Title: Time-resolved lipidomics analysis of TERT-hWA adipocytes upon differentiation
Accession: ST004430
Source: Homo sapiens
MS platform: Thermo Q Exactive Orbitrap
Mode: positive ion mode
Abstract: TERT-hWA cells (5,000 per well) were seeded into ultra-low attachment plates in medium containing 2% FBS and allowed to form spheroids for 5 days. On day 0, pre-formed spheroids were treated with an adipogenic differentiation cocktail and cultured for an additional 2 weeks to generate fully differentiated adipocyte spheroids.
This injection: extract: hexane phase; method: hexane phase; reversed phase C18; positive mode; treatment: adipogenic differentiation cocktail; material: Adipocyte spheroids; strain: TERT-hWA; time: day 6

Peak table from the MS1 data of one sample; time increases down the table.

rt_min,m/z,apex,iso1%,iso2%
22.24,352.983,6.6e4,-,-
22.24,385.236,6.6e4,-,-
22.29,430.244,1.2e5,-,-
22.29,450.358,9.0e4,-,-
22.29,293.136,5.9e4,-,-
22.29,761.222,5.1e4,-,-
22.33,283.116,6.6e4,-,-
22.33,332.916,5.1e4,-,-
22.38,951.779,2.4e5,62,-
22.38,885.732,8.5e4,-,-
22.38,577.540,7.2e4,-,-
22.38,481.285,6.5e4,-,-
22.38,335.175,5.6e4,-,-
22.38,276.181,5.6e4,-,-
22.42,961.821,2.2e5,63,-
22.42,553.199,6.3e4,-,-
22.52,933.863,1.4e5,-,-
22.52,344.105,1.3e5,-,-
22.52,651.868,1.1e5,-,-
22.52,942.850,1.0e5,-,-
22.52,926.766,8.1e4,-,-
22.52,337.235,6.8e4,-,-
22.52,774.274,6.0e4,-,-
22.52,480.159,5.6e4,-,-
22.56,696.607,2.6e5,59,-
22.56,478.845,2.4e5,-,-
22.56,342.869,2.1e5,-,-
22.56,515.893,1.9e5,-,-
22.56,437.876,1.9e5,-,-
22.56,412.854,1.8e5,-,-
22.56,314.269,1.8e5,-,-
22.56,300.290,1.7e5,-,-
22.56,480.841,1.6e5,-,-
22.56,558.858,1.6e5,-,-
22.56,268.212,1.4e5,-,-
22.56,469.394,1.0e5,-,-
22.56,261.131,8.3e4,-,-
22.56,701.256,8.0e4,-,-
22.56,557.446,7.7e4,-,-
22.56,391.311,7.2e4,-,-
22.56,462.147,7.0e4,-,-
22.56,912.800,6.3e4,-,-
22.60,372.319,2.5e5,-,-
22.60,703.710,2.3e5,58,-
22.60,259.242,2.2e5,-,-
22.60,562.366,2.2e5,37,-
22.60,403.233,2.2e5,-,-
22.60,287.274,2.1e5,-,-
22.60,658.652,2.1e5,-,-
22.60,490.870,2.0e5,-,-
22.60,313.289,1.6e5,-,-
22.60,679.628,1.6e5,-,-
22.60,505.864,1.5e5,-,-
22.60,273.258,1.5e5,-,-
22.60,425.366,1.3e5,-,-
22.60,982.881,1.2e5,-,-
22.60,719.855,9.9e4,-,-
22.60,351.330,9.4e4,-,-
22.60,470.813,8.5e4,-,-
22.60,407.279,8.5e4,-,-
22.60,286.238,7.1e4,-,-
22.60,832.242,6.6e4,-,-
22.60,495.834,6.6e4,-,-
22.65,363.253,2.1e5,-,-
22.65,363.172,2.0e5,-,-
22.65,548.829,1.5e5,-,-
22.65,616.816,1.3e5,-,-
22.65,1025.990,1.2e5,-,-
22.65,422.290,1.0e5,-,-
22.65,684.804,1.0e5,-,-
22.65,263.082,9.5e4,-,-
22.65,341.094,8.7e4,-,-
22.65,321.206,6.1e4,-,-
22.65,330.901,6.0e4,-,-
22.69,433.332,1.6e5,-,-
22.69,386.152,1.5e5,-,-
22.69,925.763,1.3e5,-,-
22.69,694.833,1.1e5,-,-
22.69,641.839,1.1e5,-,-
22.69,665.461,1.0e5,-,-
22.69,377.269,7.0e4,-,-
22.69,399.250,6.9e4,-,-
22.69,536.804,6.8e4,-,-
22.69,458.383,6.7e4,-,-
22.69,531.478,6.7e4,-,-
22.69,297.279,5.7e4,-,-
22.74,459.303,1.8e5,-,-
22.74,896.799,1.1e5,-,-
22.74,567.893,7.1e4,-,-
22.74,362.227,7.1e4,-,-
22.74,606.788,7.0e4,-,-
22.74,286.202,6.6e4,-,-
22.74,316.212,5.9e4,-,-
22.74,319.285,5.9e4,-,-
22.74,320.244,5.8e4,-,-
22.78,546.832,2.1e5,-,-
22.78,614.820,1.7e5,-,-
22.78,944.864,1.6e5,67,-
22.78,573.851,1.3e5,-,-
22.78,626.213,6.2e4,-,-
22.83,324.275,1.6e5,-,-
22.83,513.420,9.8e4,-,-
22.83,709.826,8.3e4,-,-
22.83,359.206,7.7e4,-,-
22.83,272.222,6.4e4,-,-
22.83,293.210,6.0e4,-,-
22.83,646.460,5.9e4,-,-
22.87,464.374,2.5e5,-,-
22.87,899.748,2.1e5,59,-
22.87,626.845,1.2e5,-,-
22.87,886.770,8.4e4,-,-
22.87,556.944,6.3e4,-,-
22.87,310.913,5.8e4,-,-
22.87,402.358,5.8e4,-,-
22.87,455.314,5.3e4,-,-
22.91,319.225,1.6e5,-,-
22.91,538.801,5.8e4,-,-
22.96,583.880,1.5e5,-,-
22.96,777.814,7.0e4,-,-
22.96,334.332,5.1e4,-,-
22.96,478.928,4.7e4,-,-
23.00,383.331,1.0e5,-,-
23.00,310.223,5.9e4,-,-
23.05,394.301,7.8e4,-,-
23.05,961.822,7.6e4,-,-
23.09,918.850,1.6e5,71,-
23.09,923.808,9.4e4,75,-
23.09,488.956,7.9e4,-,-
23.14,271.227,5.1e4,-,-
23.14,327.382,4.9e4,-,-
23.23,828.812,1.4e5,-,-
23.23,385.293,5.5e4,-,-
23.28,984.897,1.5e5,73,-
23.28,989.852,8.6e4,-,-
23.28,897.792,7.1e4,-,-
23.28,429.320,5.8e4,-,-
23.28,274.171,5.7e4,-,-
23.28,321.241,5.5e4,-,-
23.32,898.794,8.4e4,-,-
23.32,283.176,5.7e4,-,-
23.32,301.163,4.8e4,-,-
23.37,892.834,1.1e5,-,-
23.41,563.371,5.7e4,-,-
23.46,253.105,5.7e4,-,-
23.46,638.657,5.4e4,-,-
23.46,402.358,5.4e4,-,-
23.50,818.782,8.7e4,-,-
23.50,269.075,6.6e4,-,-
23.50,708.513,5.4e4,-,-
23.50,290.196,5.1e4,-,-
23.50,455.314,4.9e4,-,-
23.50,322.296,4.8e4,-,-
23.55,577.540,7.3e4,-,-
23.55,562.521,6.2e4,-,-
23.55,953.794,5.8e4,-,-
23.55,252.051,5.7e4,-,-
23.55,353.194,4.5e4,-,-
23.59,279.180,4.9e4,-,-
23.64,974.816,5.9e4,-,-
23.68,439.873,6.2e4,-,-
23.68,601.472,4.7e4,-,-
23.73,594.603,5.8e4,-,-
23.73,832.242,5.8e4,-,-
23.73,462.147,5.6e4,-,-
23.82,911.805,2.0e5,67,-
23.82,399.179,5.9e4,-,-
23.86,454.294,7.4e4,-,-
23.86,334.332,5.2e4,-,-
23.86,298.246,4.6e4,-,-
23.91,385.293,5.0e4,-,-
23.91,751.563,4.5e4,-,-
23.95,556.944,6.1e4,-,-
23.95,399.200,5.5e4,-,-
24.00,271.033,6.5e4,-,-
24.00,346.032,4.6e4,-,-
24.04,563.823,5.5e4,-,-
24.04,300.181,5.2e4,-,-
24.04,520.437,4.5e4,-,-
24.09,991.868,1.5e5,73,-
24.09,481.285,8.6e4,-,-
24.09,353.194,5.9e4,-,-
24.09,606.788,5.1e4,-,-
24.09,267.232,4.7e4,-,-
24.09,330.264,4.4e4,-,-
24.13,880.834,2.2e5,46,-
24.13,885.791,8.9e4,-,-
24.13,352.103,4.8e4,-,-
24.13,300.896,4.6e4,-,-
24.13,281.211,4.5e4,-,-
24.18,635.881,4.4e4,-,-
24.22,288.225,5.7e4,-,-
24.22,392.229,5.6e4,-,-
24.22,585.477,4.8e4,-,-
24.27,672.526,5.6e4,-,-
24.27,276.217,5.5e4,-,-
24.27,349.237,5.2e4,-,-
24.31,367.210,4.7e4,-,-
24.31,273.139,4.2e4,-,-
24.35,289.178,4.7e4,-,-
24.35,332.916,4.6e4,-,-
